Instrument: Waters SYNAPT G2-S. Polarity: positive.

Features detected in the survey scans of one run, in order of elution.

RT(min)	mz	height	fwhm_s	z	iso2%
12.06	251.047	2.5e2	56	-	-
12.06	457.083	2.1e2	45	-	-
12.14	257.136	1.7e3	238	-	-
12.14	355.153	7.6e2	28	-	-
12.14	164.118	6.3e2	149	-	-
12.14	262.179	5.0e2	56	-	-
12.14	329.158	3.1e2	68	-	-
12.14	413.323	3.0e2	23	-	-
12.14	235.130	2.9e2	61	-	-
12.14	191.030	2.7e2	68	-	-
12.14	444.243	2.7e2	80	-	-
12.20	302.078	3.7e2	89	-	-
12.20	231.099	3.1e2	56	-	-
12.20	153.067	2.5e2	28	-	-
12.28	285.134	4.9e2	56	-	-
12.28	702.862	4.6e2	51	-	-
12.28	353.209	4.5e2	32	-	-
12.28	441.109	4.4e2	40	-	-
12.28	151.087	3.8e2	214	-	-
12.28	192.138	3.7e2	68	-	-
12.28	280.099	3.7e2	48	-	-
12.28	356.190	3.5e2	84	-	-
12.28	377.208	3.1e2	36	-	-
12.28	240.003	2.8e2	64	-	-
12.28	808.742	2.8e2	45	-	-
12.34	125.108	1.6e3	226	-	-
12.34	179.064	1.4e3	242	-	-
12.34	845.704	6.8e2	28	-	-
12.34	178.134	5.8e2	56	-	-
12.34	611.189	5.4e2	23	-	-
12.34	377.211	4.9e2	40	-	-
12.34	229.068	4.1e2	153	-	-
12.34	231.252	3.9e2	64	-	-
12.34	134.097	3.8e2	88	-	-
12.34	350.261	3.5e2	32	-	-
12.39	114.092	5.4e2	76	-	-
12.39	421.146	4.6e2	222	-	-
12.39	634.869	4.4e2	88	-	-
12.39	164.144	4.4e2	161	-	-
12.39	277.105	4.4e2	258	-	-
12.39	259.152	4.4e2	77	-	-
12.39	175.098	3.9e2	56	-	-
12.39	133.076	3.9e2	169	-	-
12.39	166.109	3.7e2	129	-	-
12.39	184.112	3.4e2	41	-	-
12.39	165.139	3.2e2	137	-	-
12.39	259.094	2.6e2	53	-	-
12.47	122.097	1.6e3	238	-	-
12.47	421.232	5.9e2	76	-	-
12.47	220.110	4.1e2	71	-	-
12.47	337.235	3.4e2	45	-	-
12.47	391.157	2.4e2	36	-	-
12.53	271.188	1.0e3	193	-	-
12.53	216.128	6.7e2	181	-	-
12.53	195.122	4.5e2	53	-	-
12.53	269.209	3.6e2	40	-	-
12.53	614.816	3.5e2	32	-	-
12.53	203.130	3.1e2	56	-	-
12.53	457.349	3.0e2	40	-	-
12.53	668.617	2.0e2	28	-	-
12.61	158.097	1.2e3	246	-	-
12.61	259.116	5.6e2	51	-	-
12.61	786.818	5.0e2	21	-	-
12.61	256.263	3.7e2	76	-	-
12.61	831.687	3.3e2	116	-	-
12.61	336.127	2.9e2	81	-	-
12.61	207.098	2.8e2	40	-	-
12.61	353.207	2.6e2	20	-	-
12.67	144.081	6.1e2	233	-	-
12.67	177.113	5.3e2	63	-	-
12.67	172.112	4.9e2	41	-	-
12.67	153.114	4.2e2	100	-	-
12.67	137.071	3.9e2	93	-	-
12.67	677.481	3.7e2	56	-	-
12.67	190.109	3.4e2	63	-	-
12.67	400.216	3.3e2	36	-	-
12.67	376.259	3.2e2	40	-	-
12.67	127.087	3.0e2	84	-	-
12.67	724.785	2.9e2	28	-	-
12.67	231.083	2.5e2	35	-	-
12.67	204.113	2.3e2	36	-	-
12.75	273.094	1.7e3	241	-	-
12.75	371.162	1.0e3	25	-	-
12.75	152.119	8.5e2	36	-	-
12.75	110.072	7.8e2	88	-	-
12.75	347.131	4.5e2	125	-	-
12.75	149.108	4.5e2	177	-	-
12.75	612.173	4.4e2	33	-	-
12.75	161.108	3.8e2	205	-	-
12.75	588.808	3.4e2	56	-	-
12.75	437.164	3.0e2	81	-	-
12.75	200.237	2.9e2	51	-	-
12.75	299.110	2.9e2	56	-	-
12.75	279.194	2.7e2	36	-	-
12.75	164.107	2.5e2	28	-	-
12.80	245.100	1.3e3	241	-	-
12.80	166.098	9.6e2	238	-	-
12.80	326.377	8.8e2	32	-	-
12.80	108.082	6.0e2	44	-	-
12.80	373.220	5.2e2	48	-	-
